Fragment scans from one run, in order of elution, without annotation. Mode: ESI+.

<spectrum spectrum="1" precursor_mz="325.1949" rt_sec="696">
<peak_mz>109.071 121.095 137.130 151.076 159.117 212.108 218.141 220.120 223.089 225.096 278.127 280.289 281.159 323.239</peak_mz>
<relInt>829 553 509 584 999 528 509 641 540 540 528 515 628 641</relInt>
</spectrum>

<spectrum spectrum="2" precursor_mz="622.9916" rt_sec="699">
<peak_mz>127.988 331.952 393.965 413.978 415.970 455.985 457.987 475.991 477.987 478.991 540.006 541.004 558.018 559.013</peak_mz>
<relInt>77 240 280 126 131 235 95 304 305 105 999 165 434 74</relInt>
</spectrum>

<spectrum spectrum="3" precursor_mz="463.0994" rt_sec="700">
<peak_mz>207.028 211.025 223.066 224.061 225.044 226.042 227.019 227.048 281.054 285.009 299.061 300.063 301.062 461.295</peak_mz>
<relInt>92 108 435 93 732 248 183 156 225 92 999 190 157 80</relInt>
</spectrum>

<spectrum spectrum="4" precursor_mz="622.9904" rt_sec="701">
<peak_mz>204.975 287.947 329.961 331.954 351.960 393.970 413.975 415.973 455.990 475.996 477.990 540.007 558.017 602.036</peak_mz>
<relInt>70 70 67 132 88 173 161 136 202 228 360 999 344 71</relInt>
</spectrum>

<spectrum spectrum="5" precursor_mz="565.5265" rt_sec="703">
<peak_mz>159.110 281.295 282.278 283.284 299.302 309.323 310.307 311.314 322.318 327.336 390.295 477.203 562.402 563.397</peak_mz>
<relInt>33 117 822 171 214 159 999 189 35 118 34 36 55 50</relInt>
</spectrum>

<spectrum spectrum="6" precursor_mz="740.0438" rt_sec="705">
<peak_mz>141.049 197.079 200.102 207.139 219.197 242.138 294.219 317.267 390.294 391.306 451.181 469.283 737.493 738.502</peak_mz>
<relInt>338 498 634 416 326 884 386 317 999 739 341 471 353 365</relInt>
</spectrum>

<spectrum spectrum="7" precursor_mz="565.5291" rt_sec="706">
<peak_mz>281.295 282.277 283.281 299.306 301.315 308.291 309.327 310.309 311.314 327.333 328.342 562.397 562.456 563.405</peak_mz>
<relInt>129 920 196 191 42 46 141 999 206 115 63 71 47 82</relInt>
</spectrum>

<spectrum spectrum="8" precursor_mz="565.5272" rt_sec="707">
<peak_mz>281.296 282.278 283.281 284.292 299.303 300.316 309.330 310.310 311.314 327.334 328.337 502.276 562.394 563.378</peak_mz>
<relInt>160 950 147 39 170 70 64 999 177 268 31 29 59 40</relInt>
</spectrum>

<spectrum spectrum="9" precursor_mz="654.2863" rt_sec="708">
<peak_mz>147.115 295.113 337.026 393.085 394.087 469.117 525.178 526.184 581.242 582.249 583.246 637.305 638.309 639.311</peak_mz>
<relInt>25 21 143 165 27 51 276 75 999 277 53 644 181 41</relInt>
</spectrum>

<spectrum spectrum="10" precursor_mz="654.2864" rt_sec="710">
<peak_mz>323.120 337.024 378.298 393.085 469.112 525.177 526.179 581.243 582.249 583.247 637.308 638.307 639.315 651.456</peak_mz>
<relInt>62 182 51 118 43 396 64 999 259 51 385 145 48 50</relInt>
</spectrum>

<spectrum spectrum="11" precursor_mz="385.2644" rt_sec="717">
<peak_mz>106.074 109.104 151.114 151.147 205.156 229.146 233.108 277.259 285.138 319.157 348.315 349.304 351.207 383.269</peak_mz>
<relInt>547 999 583 541 535 601 511 791 689 529 529 529 505 588</relInt>
</spectrum>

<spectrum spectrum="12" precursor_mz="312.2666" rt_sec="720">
<peak_mz>95.086 98.066 100.065 135.115 161.135 183.111 196.108 198.118 250.161 266.138 266.189 267.192 294.279 295.268</peak_mz>
<relInt>112 40 41 100 44 82 57 42 41 67 999 117 153 114</relInt>
</spectrum>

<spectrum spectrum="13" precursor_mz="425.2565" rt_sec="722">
<peak_mz>95.084 118.998 131.089 149.028 171.014 223.131 237.109 298.162 333.127 380.262 382.239 407.299 422.369 423.270</peak_mz>
<relInt>543 606 563 863 858 558 635 587 790 524 587 563 606 999</relInt>
</spectrum>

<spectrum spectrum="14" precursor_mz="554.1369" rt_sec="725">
<peak_mz>223.063 224.063 225.043 266.999 281.048 285.007 286.007 299.062 300.061 303.016 355.069 356.069 357.065 551.626</peak_mz>
<relInt>820 184 681 133 200 583 187 847 190 135 999 395 177 157</relInt>
</spectrum>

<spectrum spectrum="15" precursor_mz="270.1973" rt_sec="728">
<peak_mz>112.071 125.070 137.059 138.093 140.102 167.118 168.101 169.088 205.099 207.149 208.150 225.159 226.162 230.146</peak_mz>
<relInt>54 44 42 58 62 205 467 106 44 185 53 999 64 78</relInt>
</spectrum>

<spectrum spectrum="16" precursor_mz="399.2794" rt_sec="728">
<peak_mz>107.087 165.086 183.103 209.077 243.074 291.168 292.166 293.288 336.223 336.325 338.246 339.157 343.225 397.259</peak_mz>
<relInt>314 258 351 326 295 409 430 298 999 314 323 268 270 381</relInt>
</spectrum>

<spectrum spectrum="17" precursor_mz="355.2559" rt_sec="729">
<peak_mz>95.087 133.099 137.116 168.102 189.161 193.156 197.076 223.099 295.146 308.120 309.175 310.207 336.322 353.278</peak_mz>
<relInt>999 436 497 522 568 715 467 497 512 421 487 609 740 553</relInt>
</spectrum>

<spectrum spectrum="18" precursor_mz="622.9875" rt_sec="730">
<peak_mz>290.924 331.953 393.969 413.975 415.970 455.989 475.995 477.990 540.007 541.008 558.013 619.437 620.449 621.412</peak_mz>
<relInt>79 146 186 187 161 178 264 360 999 71 391 127 110 77</relInt>
</spectrum>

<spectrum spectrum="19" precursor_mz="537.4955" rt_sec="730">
<peak_mz>254.246 281.292 282.278 283.282 285.049 299.306 300.308 310.311</peak_mz>
<relInt>22 119 999 241 26 108 54 22</relInt>
</spectrum>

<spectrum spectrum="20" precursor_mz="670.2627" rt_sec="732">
<peak_mz>175.143 235.128 329.097 372.285 374.302 375.306 409.062 541.157 542.156 597.219 598.214 653.282 654.281 655.293</peak_mz>
<relInt>122 98 200 112 476 102 270 406 128 999 241 857 529 95</relInt>
</spectrum>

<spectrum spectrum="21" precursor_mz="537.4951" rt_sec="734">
<peak_mz>254.249 281.296 282.278 283.281 299.303 300.309 310.316</peak_mz>
<relInt>33 125 999 171 157 22 36</relInt>
</spectrum>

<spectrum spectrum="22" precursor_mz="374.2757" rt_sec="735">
<peak_mz>115.058 123.116 125.114 137.133 160.122 165.163 177.142 235.236 249.106 250.236 302.062 307.110 310.161 359.232</peak_mz>
<relInt>885 804 999 731 634 804 674 650 739 771 650 812 634 650</relInt>
</spectrum>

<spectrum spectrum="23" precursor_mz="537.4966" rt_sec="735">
<peak_mz>254.246 281.294 282.278 283.282 299.303 300.310 310.308</peak_mz>
<relInt>28 163 999 184 177 43 43</relInt>
</spectrum>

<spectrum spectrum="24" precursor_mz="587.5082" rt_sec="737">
<peak_mz>123.042 131.082 133.114 137.090 153.133 173.077 197.081 234.118 315.185 515.425 531.375 583.898 585.431 585.540</peak_mz>
<relInt>999 590 516 474 529 720 938 483 492 520 511 795 525 511</relInt>
</spectrum>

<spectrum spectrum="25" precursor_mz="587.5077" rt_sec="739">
<peak_mz>107.084 123.042 133.085 135.115 149.099 149.127 217.098 235.164 277.100 285.027 285.139 583.887 584.895 585.441</peak_mz>
<relInt>502 616 999 508 551 578 524 578 508 572 702 664 551 567</relInt>
</spectrum>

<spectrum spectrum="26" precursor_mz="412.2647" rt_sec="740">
<peak_mz>118.093 135.116 149.146 158.977 167.060 195.122 209.079 273.060 294.211 343.221 357.125 374.286 376.317 377.319</peak_mz>
<relInt>30 28 24 32 23 46 28 25 24 25 24 46 999 225</relInt>
</spectrum>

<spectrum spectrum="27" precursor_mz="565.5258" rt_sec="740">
<peak_mz>237.238 266.110 281.290 282.278 283.281 299.306 309.328 310.311 311.315 327.331 477.226 531.511 547.558 563.351</peak_mz>
<relInt>43 44 134 999 172 335 126 766 213 177 43 46 50 53</relInt>
</spectrum>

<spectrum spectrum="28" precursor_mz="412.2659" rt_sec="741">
<peak_mz>376.317 377.322 378.324</peak_mz>
<relInt>999 143 31</relInt>
</spectrum>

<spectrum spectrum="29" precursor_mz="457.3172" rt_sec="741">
<peak_mz>123.043 152.115 179.056 209.076 249.149 252.123 253.141 284.085 358.202 399.285 400.292 403.204 455.168 455.248</peak_mz>
<relInt>999 637 610 603 617 597 751 671 926 845 878 905 650 711</relInt>
</spectrum>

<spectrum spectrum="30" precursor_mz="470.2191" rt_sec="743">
<peak_mz>252.142 253.109 253.146 279.119 280.120 315.155 318.109 353.249 376.318 376.766 377.327 409.230 411.252 412.294</peak_mz>
<relInt>75 84 61 76 71 85 62 65 999 91 200 77 60 117</relInt>
</spectrum>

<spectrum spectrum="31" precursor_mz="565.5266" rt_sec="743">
<peak_mz>124.119 158.962 281.291 282.278 283.283 299.302 300.305 309.327 310.207 310.311 311.315 327.339 477.214 505.400</peak_mz>
<relInt>52 44 68 999 169 183 79 196 46 918 112 132 48 48</relInt>
</spectrum>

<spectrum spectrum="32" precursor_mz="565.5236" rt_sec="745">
<peak_mz>95.086 281.295 282.278 283.283 299.300 300.307 309.323 310.311 311.311 327.337 328.344 387.256 485.312 563.360</peak_mz>
<relInt>55 200 895 98 140 112 158 999 200 206 56 47 47 59</relInt>
</spectrum>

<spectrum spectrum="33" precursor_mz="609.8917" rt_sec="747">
<peak_mz>117.090 175.129 178.169 186.123 200.131 203.125 253.135 291.213 299.060 355.070 371.096 419.196 517.278 593.306</peak_mz>
<relInt>582 479 352 472 451 368 389 375 389 999 608 364 497 359</relInt>
</spectrum>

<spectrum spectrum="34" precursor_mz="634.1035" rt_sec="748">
<peak_mz>223.063 224.061 225.062 287.008 299.064 300.064 301.059 355.070 356.071 357.067 358.070 361.023 362.027 374.102</peak_mz>
<relInt>554 343 586 362 464 453 437 312 701 999 901 426 353 337</relInt>
</spectrum>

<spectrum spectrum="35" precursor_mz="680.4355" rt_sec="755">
<peak_mz>439.197 440.211 495.267 496.269 497.270 551.327 552.331 591.285 607.389 608.392 663.452 664.461 677.445 680.443</peak_mz>
<relInt>162 130 849 225 78 999 240 77 393 215 312 110 84 75</relInt>
</spectrum>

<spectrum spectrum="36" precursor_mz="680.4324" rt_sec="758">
<peak_mz>439.203 495.266 496.265 497.272 551.326 552.330 553.338 607.390 608.393 609.407 663.451 664.458 665.459 678.475</peak_mz>
<relInt>273 999 308 49 924 326 87 668 265 102 439 144 120 44</relInt>
</spectrum>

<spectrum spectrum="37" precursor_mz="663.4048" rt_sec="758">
<peak_mz>123.025 281.091 439.200 440.204 495.268 496.270 497.279 551.330 552.327 603.478 607.390 647.575 660.554 661.466</peak_mz>
<relInt>72 70 325 72 999 435 118 621 182 70 401 66 65 75</relInt>
</spectrum>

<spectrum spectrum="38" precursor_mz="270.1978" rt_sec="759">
<peak_mz>98.060 105.074 126.090 127.097 140.105 141.108 167.119 168.100 169.088 207.150 224.125 225.159 226.153 227.150</peak_mz>
<relInt>189 41 169 39 111 50 197 210 61 170 62 999 152 43</relInt>
</spectrum>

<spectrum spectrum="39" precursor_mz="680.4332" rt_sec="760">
<peak_mz>383.137 439.202 440.210 495.267 496.268 551.328 552.332 553.351 607.390 608.392 609.397 663.454 664.462 665.466</peak_mz>
<relInt>63 146 51 831 298 999 299 49 574 349 98 498 228 60</relInt>
</spectrum>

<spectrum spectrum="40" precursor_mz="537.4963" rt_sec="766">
<peak_mz>123.037 254.248 271.276 281.296 282.184 282.278 283.281 299.305 300.308 310.321 311.318 371.240 461.282 478.264</peak_mz>
<relInt>22 40 24 268 25 999 213 238 41 27 26 21 29 47</relInt>
</spectrum>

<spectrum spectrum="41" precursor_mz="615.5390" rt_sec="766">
<peak_mz>123.039 151.079 182.051 209.080 248.098 266.177 286.019 291.150 374.298 517.337 559.516 560.518 599.426 613.354</peak_mz>
<relInt>204 204 876 213 415 250 252 207 215 221 999 219 446 246</relInt>
</spectrum>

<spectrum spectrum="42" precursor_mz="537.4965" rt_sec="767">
<peak_mz>254.250 281.298 282.279 283.282 299.309 300.310 310.311 370.237 461.272 478.251</peak_mz>
<relInt>57 121 999 188 133 48 33 39 27 54</relInt>
</spectrum>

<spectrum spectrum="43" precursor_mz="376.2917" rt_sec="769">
<peak_mz>123.039 123.079 129.086 151.112 162.073 219.130 230.996 243.115 249.009 250.153 257.172 264.176 298.275 374.311</peak_mz>
<relInt>440 999 410 490 595 380 380 355 529 355 375 655 425 525</relInt>
</spectrum>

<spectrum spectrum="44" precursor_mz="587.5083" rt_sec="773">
<peak_mz>107.091 109.098 131.008 135.119 148.048 197.108 248.980 273.306 291.156 325.148 483.268 543.494 585.396 585.545</peak_mz>
<relInt>607 588 664 632 569 752 639 714 702 619 645 632 999 601</relInt>
</spectrum>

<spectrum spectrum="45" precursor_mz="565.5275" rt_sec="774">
<peak_mz>209.073 225.075 237.143 281.294 282.279 283.280 299.304 309.321 310.310 311.314 327.336 328.342 341.151 345.318</peak_mz>
<relInt>84 52 53 63 672 240 241 123 999 231 244 93 52 52</relInt>
</spectrum>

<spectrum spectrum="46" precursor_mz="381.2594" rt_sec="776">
<peak_mz>112.076 225.153 234.112 237.106 279.167 280.175 291.171 293.183 295.200 309.185 335.138 336.229 337.231 379.195</peak_mz>
<relInt>344 171 521 291 674 231 999 194 290 179 200 773 264 264</relInt>
</spectrum>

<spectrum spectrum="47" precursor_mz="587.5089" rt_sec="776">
<peak_mz>102.125 116.090 165.115 169.123 195.145 209.080 297.139 325.175 335.355 354.128 545.266 584.266 585.437 585.535</peak_mz>
<relInt>234 406 237 234 319 346 227 217 254 222 227 272 232 999</relInt>
</spectrum>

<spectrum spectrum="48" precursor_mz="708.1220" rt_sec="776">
<peak_mz>223.064 225.061 299.060 300.062 301.059 355.068 356.069 357.068 358.065 359.029 361.026 373.096 431.086 432.085</peak_mz>
<relInt>403 267 362 297 362 472 555 999 565 330 426 612 354 292</relInt>
</spectrum>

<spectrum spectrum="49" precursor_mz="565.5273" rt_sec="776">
<peak_mz>97.066 237.106 281.292 282.278 283.283 299.306 300.303 309.332 310.308 311.312 327.338 328.337 563.376 563.442</peak_mz>
<relInt>79 68 230 999 126 226 63 144 869 161 351 106 56 58</relInt>
</spectrum>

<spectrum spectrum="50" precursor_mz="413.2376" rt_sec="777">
<peak_mz>103.015 111.083 121.061 123.041 140.971 149.098 162.074 189.015 209.113 291.169 301.141 302.143 303.140 369.259</peak_mz>
<relInt>58 60 82 87 58 54 61 598 58 61 999 123 60 61</relInt>
</spectrum>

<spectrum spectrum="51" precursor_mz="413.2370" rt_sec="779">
<peak_mz>121.059 140.121 153.088 171.006 189.015 190.017 194.107 223.096 267.123 301.141 302.144 319.151 411.193 411.308</peak_mz>
<relInt>27 26 33 112 412 72 27 36 31 999 300 62 42 37</relInt>
</spectrum>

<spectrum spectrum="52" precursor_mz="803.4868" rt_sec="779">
<peak_mz>301.142 413.265 414.269 415.272</peak_mz>
<relInt>112 999 235 37</relInt>
</spectrum>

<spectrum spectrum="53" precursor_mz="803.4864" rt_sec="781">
<peak_mz>147.119 189.013 207.132 239.093 297.123 301.139 302.147 305.135 349.198 413.266 414.267 474.315 560.513 801.598</peak_mz>
<relInt>66 84 64 66 79 284 70 65 66 999 248 89 64 71</relInt>
</spectrum>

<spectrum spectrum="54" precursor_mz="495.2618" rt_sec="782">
<peak_mz>155.067 186.130 189.125 209.079 281.140 287.148 293.137 320.186 349.202 363.198 435.343 451.284 491.073 493.259</peak_mz>
<relInt>785 688 636 564 674 662 558 999 869 681 674 726 610 707</relInt>
</spectrum>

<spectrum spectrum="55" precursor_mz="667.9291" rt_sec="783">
<peak_mz>115.075 117.090 130.157 175.130 195.101 196.865 203.125 206.894 233.171 284.882 291.213 296.286 357.150 407.295</peak_mz>
<relInt>476 567 424 915 640 563 443 417 999 439 604 432 629 549</relInt>
</spectrum>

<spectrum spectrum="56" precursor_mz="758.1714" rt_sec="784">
<peak_mz>167.055 221.085 223.062 239.095 281.048 299.062 300.061 301.056 341.013 355.069 359.025 415.034 429.085 503.111</peak_mz>
<relInt>582 145 145 393 206 999 201 194 148 209 352 436 163 218</relInt>
</spectrum>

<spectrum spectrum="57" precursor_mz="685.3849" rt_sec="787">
<peak_mz>151.026 171.116 221.126 225.049 266.992 288.163 359.022 381.133 420.264 465.394 523.469 615.583 682.287 683.438</peak_mz>
<relInt>370 360 339 423 350 381 999 342 342 360 374 377 363 367</relInt>
</spectrum>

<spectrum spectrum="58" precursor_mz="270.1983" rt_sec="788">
<peak_mz>98.061 108.079 126.092 140.107 167.117 168.100 169.087 169.102 170.110 179.118 207.150 224.127 225.160 226.157</peak_mz>
<relInt>129 51 51 117 154 404 52 45 36 66 222 41 999 180</relInt>
</spectrum>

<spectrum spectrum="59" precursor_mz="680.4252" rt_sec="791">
<peak_mz>154.094 192.112 439.202 495.262 496.267 551.326 552.311 576.586 607.392 608.387 609.401 663.450 664.460 665.477</peak_mz>
<relInt>108 91 267 999 151 939 297 96 494 206 95 455 195 90</relInt>
</spectrum>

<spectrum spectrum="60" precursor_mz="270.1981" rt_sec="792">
<peak_mz>97.076 98.060 124.071 126.091 140.108 167.117 168.100 169.106 207.148 208.147 224.127 225.159 226.152 227.153</peak_mz>
<relInt>55 67 47 101 294 273 528 49 327 68 104 999 187 49</relInt>
</spectrum>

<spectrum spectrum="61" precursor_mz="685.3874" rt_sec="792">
<peak_mz>95.083 158.090 238.116 265.112 297.094 316.993 319.012 361.034 375.284 441.198 496.275 497.284 552.324 665.455</peak_mz>
<relInt>414 437 633 507 437 747 507 455 418 485 999 466 696 570</relInt>
</spectrum>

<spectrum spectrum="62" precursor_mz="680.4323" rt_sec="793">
<peak_mz>123.042 197.087 439.204 495.266 496.272 551.325 552.336 553.335 607.391 608.394 609.397 663.455 664.454 665.460</peak_mz>
<relInt>58 45 286 937 317 999 366 63 912 311 131 585 206 57</relInt>
</spectrum>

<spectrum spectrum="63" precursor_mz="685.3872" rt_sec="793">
<peak_mz>195.096 223.066 253.140 255.114 495.268 496.266 497.277 551.322 552.335 553.338 608.396 609.398 664.443 665.455</peak_mz>
<relInt>336 365 320 426 373 999 762 404 789 912 671 988 296 561</relInt>
</spectrum>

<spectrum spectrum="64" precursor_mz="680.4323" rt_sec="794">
<peak_mz>439.204 440.205 495.264 496.267 497.271 551.328 552.334 553.331 607.390 608.395 609.399 663.450 664.459 665.454</peak_mz>
<relInt>159 102 999 240 56 850 304 84 743 314 124 365 207 59</relInt>
</spectrum>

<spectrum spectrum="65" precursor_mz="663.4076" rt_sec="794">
<peak_mz>255.060 273.006 439.204 440.210 495.265 496.271 497.265 551.324 552.329 553.342 607.389 608.388 609.399 661.489</peak_mz>
<relInt>37 46 343 58 999 340 40 605 186 42 401 107 93 148</relInt>
</spectrum>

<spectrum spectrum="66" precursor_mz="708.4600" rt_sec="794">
<peak_mz>439.199 440.205 495.266 551.327 552.332 607.388 608.398 609.398 650.492 663.450 664.456 665.457 705.514 706.520</peak_mz>
<relInt>289 95 925 694 393 999 361 152 103 670 265 133 182 94</relInt>
</spectrum>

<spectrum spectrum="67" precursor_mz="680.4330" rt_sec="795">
<peak_mz>439.201 440.209 495.264 496.267 497.270 551.328 552.331 553.334 607.392 608.396 609.398 663.454 664.453 665.457</peak_mz>
<relInt>200 97 999 345 48 943 338 54 912 338 75 452 184 89</relInt>
</spectrum>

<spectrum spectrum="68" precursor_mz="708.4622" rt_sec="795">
<peak_mz>316.994 439.212 495.265 495.319 496.267 551.328 552.337 607.389 608.389 609.407 663.451 664.455 706.505 706.575</peak_mz>
<relInt>74 170 656 44 237 999 371 691 347 91 511 204 79 53</relInt>
</spectrum>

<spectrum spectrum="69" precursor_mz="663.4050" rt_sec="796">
<peak_mz>383.141 384.147 439.202 440.207 495.264 496.268 497.269 551.330 551.394 552.339 553.341 607.391 608.396 661.497</peak_mz>
<relInt>114 44 465 96 999 342 119 599 46 145 77 435 88 92</relInt>
</spectrum>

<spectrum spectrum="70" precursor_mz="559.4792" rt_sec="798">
<peak_mz>107.086 121.057 133.084 165.091 175.030 181.010 198.009 273.106 299.055 313.192 316.998 317.179 407.374 511.306</peak_mz>
<relInt>430 332 430 438 458 463 450 348 364 344 999 409 373 405</relInt>
</spectrum>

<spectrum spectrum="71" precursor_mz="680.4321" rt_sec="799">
<peak_mz>227.200 439.202 440.209 495.264 496.271 551.328 552.330 553.333 607.390 608.395 609.396 663.454 664.456 665.458</peak_mz>
<relInt>145 257 64 999 282 883 348 55 827 297 65 439 201 64</relInt>
</spectrum>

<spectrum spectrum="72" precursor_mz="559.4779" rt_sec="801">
<peak_mz>123.038 171.059 181.005 195.136 247.216 255.120 281.097 293.095 317.001 317.061 431.317 440.896 557.425 557.494</peak_mz>
<relInt>701 517 487 475 630 547 684 487 862 743 500 505 999 512</relInt>
</spectrum>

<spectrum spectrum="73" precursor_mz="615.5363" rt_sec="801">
<peak_mz>122.064 137.057 137.129 181.043 195.099 220.070 231.062 295.150 316.994 343.181 398.119 559.517 573.376 613.544</peak_mz>
<relInt>390 395 363 368 622 382 363 372 999 431 386 994 427 913</relInt>
</spectrum>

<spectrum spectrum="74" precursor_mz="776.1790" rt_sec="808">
<peak_mz>223.064 225.043 285.009 299.061 300.061 355.069 356.069 357.069 359.029 360.030 371.101 372.103 373.082 429.090</peak_mz>
<relInt>422 162 239 696 152 999 369 136 510 143 270 122 146 350</relInt>
</spectrum>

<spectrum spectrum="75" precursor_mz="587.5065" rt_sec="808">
<peak_mz>188.115 193.092 195.096 267.121 283.109 349.311 441.195 469.198 469.359 473.986 529.413 530.427 585.416 585.501</peak_mz>
<relInt>456 469 456 506 536 518 518 524 629 579 462 555 999 598</relInt>
</spectrum>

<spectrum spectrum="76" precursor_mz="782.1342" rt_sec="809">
<peak_mz>223.066 226.044 285.006 299.061 300.061 301.060 355.070 356.071 357.069 359.029 361.026 372.099 373.095 432.081</peak_mz>
<relInt>374 284 255 795 242 480 635 728 999 263 312 358 341 249</relInt>
</spectrum>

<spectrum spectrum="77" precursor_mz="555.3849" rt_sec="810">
<peak_mz>103.046 121.065 123.041 207.100 225.052 228.205 293.130 299.062 300.057 355.065 441.300 501.478 553.327 553.373</peak_mz>
<relInt>298 314 359 349 471 439 304 378 612 999 317 307 275 548</relInt>
</spectrum>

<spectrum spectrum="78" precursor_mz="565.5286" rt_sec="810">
<peak_mz>123.043 131.003 209.119 237.120 281.293 282.279 283.279 299.301 300.308 309.326 310.312 311.315 327.340 563.360</peak_mz>
<relInt>97 81 78 84 155 999 165 239 86 80 853 394 171 84</relInt>
</spectrum>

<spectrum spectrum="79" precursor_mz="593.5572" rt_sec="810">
<peak_mz>210.075 237.109 253.094 267.122 272.120 307.171 309.324 310.310 311.318 327.335 328.342 354.330 403.214 575.599</peak_mz>
<relInt>29 36 27 26 30 26 87 999 251 259 62 29 40 34</relInt>
</spectrum>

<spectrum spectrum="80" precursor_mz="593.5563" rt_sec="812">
<peak_mz>124.081 153.090 153.135 226.187 282.278 292.157 309.331 310.310 311.314 319.188 327.332 328.338 338.339 357.155</peak_mz>
<relInt>43 39 47 46 36 37 171 999 297 36 219 85 52 41</relInt>
</spectrum>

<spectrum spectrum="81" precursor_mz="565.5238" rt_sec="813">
<peak_mz>121.062 149.082 165.048 237.115 281.298 282.279 283.276 299.301 309.326 310.310 311.309 327.332 505.452 563.270</peak_mz>
<relInt>57 50 56 58 139 999 138 142 142 432 159 187 46 48</relInt>
</spectrum>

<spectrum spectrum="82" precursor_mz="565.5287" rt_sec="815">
<peak_mz>189.021 237.119 281.291 282.276 283.280 285.120 295.158 305.246 308.301 309.322 310.311 311.311 327.334 346.124</peak_mz>
<relInt>66 60 209 867 248 52 76 53 54 92 999 176 116 53</relInt>
</spectrum>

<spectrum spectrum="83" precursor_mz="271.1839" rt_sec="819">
<peak_mz>98.059 99.064 140.105 167.097 167.118 168.102 169.083 169.102 207.150 223.084 225.160 226.146 227.143 230.134</peak_mz>
<relInt>39 47 202 47 130 276 67 52 136 41 999 217 40 49</relInt>
</spectrum>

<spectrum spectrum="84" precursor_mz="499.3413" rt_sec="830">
<peak_mz>176.059 209.072 223.088 227.024 229.181 271.165 273.179 275.107 295.145 308.125 348.157 354.201 442.280 457.302</peak_mz>
<relInt>48 54 60 87 53 126 999 46 64 47 50 47 70 48</relInt>
</spectrum>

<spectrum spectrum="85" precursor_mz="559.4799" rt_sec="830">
<peak_mz>102.123 197.075 206.113 217.112 221.127 265.104 273.180 274.182 295.149 347.138 363.247 499.370 557.440 557.492</peak_mz>
<relInt>118 96 92 215 100 110 999 313 120 89 121 350 201 149</relInt>
</spectrum>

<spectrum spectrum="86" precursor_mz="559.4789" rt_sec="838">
<peak_mz>180.076 187.082 195.096 203.041 214.993 226.950 235.128 251.085 273.187 274.187 383.279 385.177 391.197 557.500</peak_mz>
<relInt>513 403 564 513 408 403 403 527 999 610 454 596 403 747</relInt>
</spectrum>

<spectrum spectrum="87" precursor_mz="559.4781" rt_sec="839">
<peak_mz>132.983 136.118 137.062 196.871 233.111 237.113 273.180 295.168 311.145 486.336 515.014 516.327 557.405 557.481</peak_mz>
<relInt>557 358 482 362 350 525 999 454 633 354 366 374 621 657</relInt>
</spectrum>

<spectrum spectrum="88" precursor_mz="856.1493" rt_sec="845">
<peak_mz>177.088 200.955 216.921 226.946 299.083 300.060 301.060 328.974 355.067 356.073 357.072 359.036 534.998 547.458</peak_mz>
<relInt>323 301 999 335 298 294 460 262 513 561 727 328 274 258</relInt>
</spectrum>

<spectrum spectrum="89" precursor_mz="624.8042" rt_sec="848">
<peak_mz>103.006 158.964 216.924 218.917 226.953 294.940 455.999 475.991 477.984 540.006 541.007 558.018 622.030 623.033</peak_mz>
<relInt>29 81 125 88 403 34 33 46 77 113 29 44 999 236</relInt>
</spectrum>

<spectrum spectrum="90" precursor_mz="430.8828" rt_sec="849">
<peak_mz>122.096 158.964 159.966 172.031 197.073 226.952 228.922 294.975 325.204 362.168 428.313 429.269 429.313 429.345</peak_mz>
<relInt>57 999 60 63 59 468 62 61 63 53 68 101 58 54</relInt>
</spectrum>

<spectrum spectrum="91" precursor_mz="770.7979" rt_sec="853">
<peak_mz>158.964 226.951 227.952 294.938 362.925 363.925 430.915</peak_mz>
<relInt>155 999 38 80 242 21 202</relInt>
</spectrum>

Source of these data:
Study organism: Colostethus panamansis
Instrument: maXis
Medium: R2A broth
Extract: ethyl acetate
Setting: dorsal skin
Project: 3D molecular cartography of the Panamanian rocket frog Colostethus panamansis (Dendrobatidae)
